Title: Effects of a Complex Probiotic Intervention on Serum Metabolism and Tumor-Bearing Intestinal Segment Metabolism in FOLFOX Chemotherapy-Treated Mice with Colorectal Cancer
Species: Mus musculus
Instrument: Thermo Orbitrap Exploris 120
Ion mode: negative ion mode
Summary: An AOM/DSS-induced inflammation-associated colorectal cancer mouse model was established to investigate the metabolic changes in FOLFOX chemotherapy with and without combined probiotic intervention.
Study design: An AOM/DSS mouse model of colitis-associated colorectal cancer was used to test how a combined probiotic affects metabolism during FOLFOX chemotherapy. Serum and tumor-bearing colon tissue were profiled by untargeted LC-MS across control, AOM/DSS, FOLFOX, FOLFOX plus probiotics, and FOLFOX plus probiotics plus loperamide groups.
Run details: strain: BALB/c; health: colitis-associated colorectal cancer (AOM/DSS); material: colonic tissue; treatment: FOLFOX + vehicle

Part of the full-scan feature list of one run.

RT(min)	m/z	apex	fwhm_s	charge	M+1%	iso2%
2.92	224.958	5.1e5	4	-	-	-
2.92	387.070	4.7e5	3	-	-	-
2.92	338.117	4.4e5	2	-	-	-
2.92	473.124	4.2e5	4	-	-	-
2.92	350.108	3.8e5	3	-	-	-
2.92	315.080	3.6e5	5	-	-	-
2.92	429.135	3.6e5	3	-	-	-
2.92	163.039	3.5e5	3	-	-	-
2.92	403.048	3.2e5	3	-	-	-
2.92	281.017	2.8e5	3	-	-	-
2.92	490.032	2.5e5	3	-	-	-
2.92	139.026	2.4e5	8	-	-	-
2.92	425.039	2.3e5	3	-	-	-
2.92	306.096	2.2e5	3	-	-	-
2.92	485.049	2.1e5	3	-	-	-
2.92	344.082	2.0e5	4	-	-	-
2.92	226.082	2.0e5	2	-	-	-
2.92	202.048	2.0e5	3	-	-	-
2.92	459.108	1.9e5	3	-	-	-
2.92	409.065	1.7e5	3	-	-	-
2.92	390.045	1.7e5	3	-	-	-
2.92	458.125	1.7e5	4	-	-	-
2.92	314.171	1.6e5	3	-	-	-
2.92	343.098	1.6e5	7	-	-	-
2.92	469.073	1.4e5	3	-	-	-
2.92	267.009	1.4e5	3	-	-	-
2.93	443.114	4.9e5	5	1	13	-
2.93	219.977	4.1e5	5	-	-	-
2.93	433.156	3.4e5	3	-	-	-
2.93	283.028	3.2e5	5	-	-	-
2.93	218.022	2.6e5	3	-	-	-
2.93	230.114	2.6e5	3	-	-	-
2.93	359.013	2.3e5	5	-	-	-
2.93	203.999	2.3e5	5	-	-	-
2.93	275.053	2.1e5	5	-	-	-
2.93	414.074	1.9e5	5	-	-	-
2.93	174.992	1.7e5	7	-	-	-
2.93	220.007	1.6e5	4	-	-	-
2.95	123.902	3.7e5	10	-	-	-
2.95	352.056	2.4e5	4	-	-	-
2.95	223.082	1.6e5	4	-	-	-
2.95	282.076	1.6e5	3	-	-	-
2.95	204.087	1.5e5	4	-	-	-
2.96	238.049	1.8e6	3	-	-	-
2.96	236.004	1.3e6	7	1	6	-
2.96	244.129	1.3e6	3	-	-	-
2.96	226.996	5.5e5	7	-	-	-
2.96	253.030	4.6e5	7	-	-	-
2.96	243.061	4.5e5	3	-	-	-
2.96	224.067	4.1e5	5	-	-	-
2.96	237.087	4.0e5	3	-	-	-
2.96	318.129	3.6e5	3	-	-	-
2.96	202.071	3.3e5	3	-	-	-
2.96	203.067	3.0e5	4	-	-	-
2.96	173.056	2.9e5	3	-	-	-
2.96	236.051	2.4e5	5	-	-	-
2.96	132.030	2.1e5	6	-	-	-
2.96	228.993	1.7e5	5	-	-	-
2.97	256.067	1.5e6	3	-	-	-
2.97	179.055	8.8e5	11	-	-	-
2.97	173.093	8.8e5	3	-	-	-
2.97	272.044	7.6e5	3	-	-	-
2.97	293.175	5.8e5	10	-	-	-
2.97	72.993	4.9e5	5	-	-	-
2.97	215.128	4.9e5	3	-	-	-
2.97	196.060	4.7e5	3	-	-	-
2.97	158.118	4.4e5	3	-	-	-
2.97	173.008	4.4e5	11	-	-	-
2.97	390.116	4.3e5	3	-	-	-
2.97	199.072	3.1e5	3	-	-	-
2.97	142.998	2.8e5	10	-	-	-
2.97	202.108	2.6e5	3	-	-	-
2.97	354.045	2.6e5	3	-	-	-
2.97	165.040	2.5e5	9	-	-	-
2.97	229.082	2.5e5	8	-	-	-
2.97	270.083	2.4e5	3	-	-	-
2.97	143.991	2.4e5	5	-	-	-
2.97	245.077	2.2e5	5	-	-	-
2.97	215.103	1.8e5	3	-	-	-
2.97	215.067	1.7e5	5	-	-	-
2.97	133.014	1.6e5	4	-	-	-
2.97	345.177	1.6e5	3	-	-	-
2.97	151.026	1.5e5	10	-	-	-
2.97	290.087	1.5e5	7	-	-	-
2.98	75.008	1.2e6	11	-	-	-
2.98	283.067	1.1e6	3	-	-	-
2.98	149.045	7.9e5	4	-	-	-
2.98	162.939	5.9e5	3	-	-	-
2.98	294.109	4.4e5	3	-	-	-
2.98	360.105	3.6e5	2	-	-	-
2.98	198.088	2.3e5	3	-	-	-
2.98	221.984	2.1e5	12	-	-	-
2.98	372.105	1.7e5	4	-	-	-
2.99	116.035	1.6e6	3	-	-	-
2.99	119.035	8.2e5	3	-	-	-
2.99	155.020	6.9e5	3	-	-	-
2.99	117.019	4.6e5	5	-	-	-
2.99	172.957	1.5e5	3	-	-	-
3.00	139.051	1.6e6	2	-	-	-
3.00	87.008	1.5e6	3	-	-	-
3.00	208.072	1.3e6	2	-	-	-
3.00	307.122	1.0e6	3	-	-	-
3.00	190.035	7.5e5	2	-	-	-
3.00	278.087	7.0e5	2	-	-	-
3.00	119.016	6.8e5	3	-	-	-
3.00	188.082	5.9e5	3	-	-	-
3.00	99.008	5.7e5	9	-	-	-
3.00	239.076	5.6e5	11	-	-	-
3.00	134.047	4.3e5	3	-	-	-
3.00	352.211	4.1e5	3	-	-	-
3.00	262.092	4.0e5	3	-	-	-
3.00	189.066	3.7e5	2	-	-	-
3.00	148.040	2.9e5	3	-	-	-
3.00	233.029	2.7e5	15	-	-	-
3.00	260.077	2.4e5	2	-	-	-
3.00	310.009	2.4e5	3	-	-	-
3.00	314.979	2.4e5	5	-	-	-
3.00	112.988	2.4e5	3	-	-	-
3.00	147.946	1.8e5	7	-	-	-
3.00	159.029	1.8e5	2	-	-	-
3.00	214.012	1.7e5	5	-	-	-
3.00	276.072	1.5e5	10	-	-	-
3.01	214.048	1.1e6	5	-	-	-
3.01	407.985	8.5e5	3	-	-	-
3.01	505.962	6.6e5	3	-	-	-
3.01	396.978	4.4e5	7	1	27	29
3.01	299.002	3.8e5	7	-	-	-
3.01	603.938	3.6e5	3	-	-	-
3.01	230.114	3.4e5	2	-	-	-
3.01	238.993	3.0e5	5	-	-	-
3.01	246.020	2.8e5	5	-	-	-
3.01	113.024	2.3e5	6	-	-	-
3.01	355.918	1.4e5	5	-	-	-
3.02	434.946	8.4e5	5	-	-	-
3.02	187.001	8.0e5	5	-	-	-
3.02	885.746	6.7e5	3	-	-	-
3.02	336.970	5.5e5	5	-	-	-
3.02	532.922	4.6e5	4	-	-	-
3.02	379.224	2.5e5	5	-	-	-
3.02	410.001	2.2e5	3	-	-	-
3.02	240.951	1.7e5	4	-	-	-
3.02	401.208	1.6e5	6	-	-	-
3.02	956.198	1.4e5	3	-	-	-
3.04	736.793	1.7e6	3	-	-	-
3.04	552.894	1.6e6	3	-	-	-
3.04	604.863	1.4e6	5	1	16	41
3.04	1078.715	1.2e6	3	1	49	107
3.04	737.787	1.1e6	5	1	66	-
3.04	452.899	1.1e6	5	-	-	-
3.04	940.803	1.1e6	3	-	-	-
3.04	834.769	1.1e6	3	-	-	-
3.04	436.905	1.0e6	3	-	-	-
3.04	835.764	1.0e6	3	1	63	-
3.04	735.796	1.0e6	3	-	-	-
3.04	356.939	9.1e5	3	-	-	-
3.04	886.749	8.4e5	3	-	-	-
3.04	952.714	8.4e5	3	1	91	66
3.04	1002.698	8.3e5	3	1	69	56
3.04	984.724	7.9e5	3	-	-	-
3.04	942.802	7.9e5	3	-	-	-
3.04	338.928	7.3e5	4	-	-	-
3.04	1001.702	7.1e5	3	-	-	-
3.04	748.849	6.9e5	3	-	-	-
3.04	71.875	6.6e5	3	-	-	-
3.04	932.748	6.5e5	3	1	74	50
3.04	650.874	6.1e5	3	-	-	-
3.04	833.773	6.0e5	3	-	-	-
3.04	1050.691	5.6e5	3	-	-	-
3.04	1178.684	5.3e5	3	-	-	-
3.04	534.881	5.1e5	3	-	-	-
3.04	854.738	5.0e5	5	-	-	-
3.04	1101.670	5.0e5	3	1	55	-
3.04	786.283	5.0e5	3	-	-	-
3.04	1176.691	4.9e5	3	-	-	-
3.04	1038.779	4.5e5	3	-	-	-
3.04	688.306	4.4e5	3	-	-	-
3.04	1099.680	4.3e5	3	1	105	-
3.04	863.793	4.2e5	3	-	-	-
3.04	805.748	3.9e5	5	-	-	-
3.04	951.719	3.8e5	3	-	-	-
3.04	836.267	3.8e5	4	-	-	-
3.04	1000.706	3.6e5	3	-	-	-
3.04	1030.728	3.5e5	3	-	-	-
3.04	835.271	3.5e5	4	-	-	-
3.04	931.751	3.4e5	3	-	-	-
3.04	1002.204	3.4e5	3	1	97	74
3.04	97.978	3.3e5	5	-	-	-
3.04	736.298	3.2e5	3	-	-	-
3.04	1049.699	3.0e5	3	-	-	-
3.04	632.857	3.0e5	3	-	-	-
3.04	630.899	2.9e5	5	-	-	-
3.04	785.287	2.9e5	3	-	-	-
3.04	438.902	2.9e5	3	-	-	-
3.04	132.946	2.9e5	5	-	-	-
3.04	353.207	2.8e5	5	-	-	-
3.04	510.932	2.7e5	5	-	-	-
3.04	804.752	2.6e5	4	2	59	-
3.04	687.310	2.6e5	3	-	-	-
3.04	1148.673	2.6e5	3	-	-	-
3.04	652.850	2.6e5	5	-	-	-
3.04	638.814	2.5e5	5	-	-	-
3.04	1150.661	2.5e5	3	-	-	-
3.04	886.251	2.5e5	3	-	-	-
3.04	1151.651	2.3e5	3	-	-	-
3.04	144.973	2.3e5	5	-	-	-
3.04	1118.653	2.3e5	3	-	-	-
3.04	840.753	2.2e5	5	-	-	-
3.04	592.932	2.2e5	5	-	-	-
3.04	171.006	2.1e5	5	-	-	-
3.04	436.944	2.0e5	3	-	-	-
3.04	1100.181	1.9e5	3	-	-	-
3.04	730.837	1.8e5	5	-	-	-
3.04	757.260	1.8e5	5	-	-	-
3.04	637.820	1.8e5	3	-	-	-
3.04	87.199	1.4e5	3	-	-	-
3.04	382.954	1.4e5	3	-	-	-
3.05	550.876	1.3e6	6	1	22	45
3.05	1051.687	7.4e5	3	1	69	47
3.05	903.726	6.8e5	3	1	88	79
3.05	788.768	6.4e5	5	-	-	-
3.05	690.807	6.1e5	3	-	-	-
3.05	1082.697	6.0e5	3	-	-	-
3.05	855.732	5.5e5	5	1	67	-
3.05	737.294	5.0e5	3	-	-	-
3.05	1120.643	4.6e5	3	1	72	-
3.05	738.288	4.5e5	3	1	45	-
3.05	953.215	4.5e5	3	2	171	-
3.05	853.742	4.4e5	3	-	-	-
3.05	494.955	4.0e5	5	1	32	44
3.05	1119.648	3.9e5	3	-	-	-
3.05	902.730	3.6e5	3	-	-	-
3.05	788.272	3.2e5	4	1	34	-
3.05	1052.185	3.1e5	3	2	164	-
3.05	510.882	3.0e5	5	-	-	-
3.05	904.227	2.9e5	3	-	-	-
3.05	412.955	2.8e5	8	3	47	-
3.05	228.063	2.8e5	5	-	-	-
3.05	905.222	2.7e5	3	1	75	-
3.05	453.894	2.6e5	5	-	-	-
3.05	345.213	2.5e5	5	-	-	-
3.05	412.906	2.5e5	5	-	-	-
3.05	837.260	2.5e5	3	-	-	-
3.05	76.313	2.4e5	4	-	-	-
3.05	454.897	2.4e5	5	-	-	-
3.05	689.300	2.3e5	5	-	-	-
3.05	666.802	2.1e5	4	-	-	-
3.05	1070.659	2.1e5	3	-	-	-
3.05	1021.672	2.0e5	3	-	-	-
3.05	1103.653	1.9e5	4	1	71	-
3.05	377.208	1.8e5	5	-	-	-
3.06	159.965	8.8e5	18	-	-	-
3.06	756.759	4.0e5	6	-	-	-
3.06	955.696	3.7e5	5	-	-	-
3.06	202.938	3.3e5	3	-	-	-
3.06	1071.655	3.2e5	3	1	85	-
3.06	739.772	3.0e5	5	-	-	-
3.06	755.764	3.0e5	4	-	-	-
3.06	837.749	2.8e5	5	2	55	-
3.06	856.232	2.7e5	4	-	-	-
3.06	554.281	2.6e5	5	-	-	-
3.06	1022.667	2.4e5	4	1	72	-
3.06	172.985	2.4e5	5	-	-	-
3.06	665.803	2.3e5	4	-	-	-
3.06	1123.628	2.3e5	4	-	-	-
3.06	706.776	2.2e5	5	-	-	-
3.06	592.830	2.1e5	5	-	-	-
3.06	935.724	2.1e5	4	-	-	-
3.06	855.238	1.8e5	3	-	-	-
3.06	807.241	1.7e5	5	-	-	-
3.06	170.969	1.6e5	6	-	-	-
3.06	391.152	1.5e5	4	-	-	-
3.06	922.699	1.5e5	5	-	-	-
3.06	1140.615	1.4e5	3	-	-	-
3.07	648.851	1.3e6	7	1	18	64
3.07	219.098	1.3e6	3	-	-	-
3.07	87.008	1.0e6	4	-	-	-
3.07	119.017	5.6e5	3	-	-	-
3.07	179.038	5.4e5	4	-	-	-
3.07	806.743	4.0e5	6	-	-	-
3.07	99.008	3.9e5	5	-	-	-
3.07	757.755	3.7e5	7	-	-	-
3.07	707.772	3.3e5	6	-	-	-
3.07	807.734	3.1e5	5	-	-	-
3.07	956.683	2.3e5	6	-	-	-
3.07	119.034	1.9e5	3	-	-	-
3.07	907.695	1.7e5	3	-	-	-
3.07	924.686	1.7e5	7	-	-	-
3.07	173.056	1.7e5	3	-	-	-
3.07	237.061	1.6e5	2	-	-	-
3.07	744.776	1.6e5	7	-	-	-
3.08	244.093	7.8e5	2	-	-	-
3.08	190.035	4.1e5	3	-	-	-
3.08	658.783	3.0e5	5	-	-	-
3.08	758.743	3.0e5	4	-	-	-
3.08	659.776	2.5e5	7	-	-	-
3.08	708.764	2.5e5	9	2	55	-
3.08	177.040	2.4e5	6	-	-	-
3.08	826.708	2.1e5	8	-	-	-
3.08	189.066	2.0e5	2	-	-	-
3.08	857.719	2.0e5	6	-	-	-
3.08	742.776	2.0e5	8	-	-	-
3.08	824.722	1.8e5	8	-	-	-
3.08	147.946	1.8e5	4	-	-	-
3.08	657.788	1.7e5	6	-	-	-
3.08	639.808	1.6e5	6	-	-	-
3.08	789.748	1.6e5	5	-	-	-
3.08	858.704	1.5e5	3	-	-	-
3.09	165.040	1.4e6	4	-	-	-
3.09	137.996	3.2e5	11	-	-	-
3.09	644.799	3.0e5	9	-	-	-
3.09	200.032	2.7e5	3	-	-	-
3.09	726.744	2.6e5	7	-	-	-
3.09	926.665	1.6e5	5	-	-	-
3.10	102.056	1.7e6	4	-	-	-
3.10	159.077	1.3e6	3	-	-	-
3.10	155.021	9.4e5	6	-	-	-
3.10	154.037	4.5e5	12	-	-	-
3.10	105.019	2.9e5	6	-	-	-
3.10	646.798	1.8e5	11	-	-	-
3.10	660.764	1.8e5	5	-	-	-
3.10	630.767	1.6e5	5	-	-	-
3.10	610.784	1.5e5	5	-	-	-
3.11	189.087	1.1e6	3	-	-	-
3.11	158.970	7.6e5	10	-	-	-
3.11	117.019	2.9e5	12	-	-	-
3.11	661.759	1.6e5	3	-	-	-
3.12	233.077	7.8e5	3	-	-	-
3.12	546.822	5.0e5	8	-	-	-
3.12	114.980	4.9e5	13	-	-	-
3.12	492.834	4.8e5	8	-	-	-
3.12	590.811	4.7e5	8	-	-	-
3.12	628.767	3.8e5	8	-	-	-
3.12	123.902	3.6e5	13	-	-	-
3.12	112.985	2.7e5	7	-	-	-
3.12	548.821	2.3e5	9	-	-	-
3.12	160.949	2.0e5	8	-	-	-
3.12	592.811	2.0e5	8	-	-	-
3.12	730.713	1.7e5	5	-	-	-
3.12	116.959	1.5e5	7	-	-	-
3.14	252.892	1.1e6	10	1	4	21
3.14	448.845	1.1e6	8	1	8	35
3.14	135.029	9.6e5	6	-	-	-
3.14	432.814	7.5e5	8	1	8	37
3.14	394.858	4.7e5	9	-	-	-
3.14	530.791	4.4e5	8	-	-	-
3.14	728.727	1.9e5	5	-	-	-
3.14	494.833	1.8e5	9	-	-	-
3.14	630.747	1.7e5	5	-	-	-
3.14	532.790	1.7e5	8	-	-	-
3.15	334.837	1.3e6	9	1	4	29
3.15	296.882	2.9e5	10	-	-	-
3.15	103.003	2.8e5	12	-	-	-
3.15	181.014	2.1e5	11	-	-	-
3.15	292.827	1.7e5	8	-	-	-
3.15	117.954	1.6e5	12	-	-	-
3.15	396.856	1.4e5	9	-	-	-
3.16	236.860	1.3e6	10	-	-	-
3.16	171.066	9.0e5	3	-	-	-
3.16	304.114	6.4e5	3	-	-	-
3.16	238.858	3.1e5	9	-	-	-
3.16	591.808	2.4e5	11	-	-	-
3.17	175.072	6.9e5	3	-	-	-
3.17	493.831	2.6e5	10	-	-	-
3.17	292.060	1.8e5	6	-	-	-
3.18	215.103	5.0e5	3	-	-	-
3.18	227.066	3.5e5	9	-	-	-
3.18	395.853	2.9e5	10	-	-	-
3.18	670.835	1.4e5	16	-	-	-
3.20	353.843	2.5e5	10	-	-	-
3.20	161.944	1.9e5	10	-	-	-
3.20	451.820	1.6e5	9	-	-	-
3.21	191.056	5.3e5	4	-	-	-
3.21	274.104	4.0e5	3	-	-	-
3.21	135.023	2.1e5	4	-	-	-
3.21	490.913	1.6e5	10	-	-	-
3.23	515.101	4.6e5	3	-	-	-
3.23	572.859	2.3e5	10	-	-	-
3.23	292.166	1.8e5	3	-	-	-
3.23	303.059	1.4e5	3	-	-	-
3.24	163.024	2.6e5	6	-	-	-
3.24	432.871	2.2e5	8	-	-	-
3.24	217.107	2.1e5	3	-	-	-
3.24	156.005	1.5e5	13	-	-	-
3.25	162.939	8.5e5	10	-	-	-
3.25	193.985	6.1e5	4	-	-	-
3.25	334.895	4.0e5	8	-	-	-
3.25	264.040	3.4e5	4	-	-	-
3.25	474.882	3.2e5	8	-	-	-
3.25	246.013	2.8e5	3	-	-	-
3.25	202.083	2.4e5	3	-	-	-
3.25	243.038	2.4e5	4	-	-	-
3.25	392.936	1.7e5	9	-	-	-
3.26	199.035	1.4e6	4	-	-	-
3.26	128.035	1.3e6	4	1	5	-
3.26	294.028	8.3e5	4	-	-	-
3.26	278.928	6.5e5	6	-	-	-
3.26	376.905	5.3e5	8	-	-	-
3.26	236.918	2.9e5	7	-	-	-
3.26	318.863	1.9e5	6	-	-	-
3.26	379.879	1.5e5	5	-	-	-
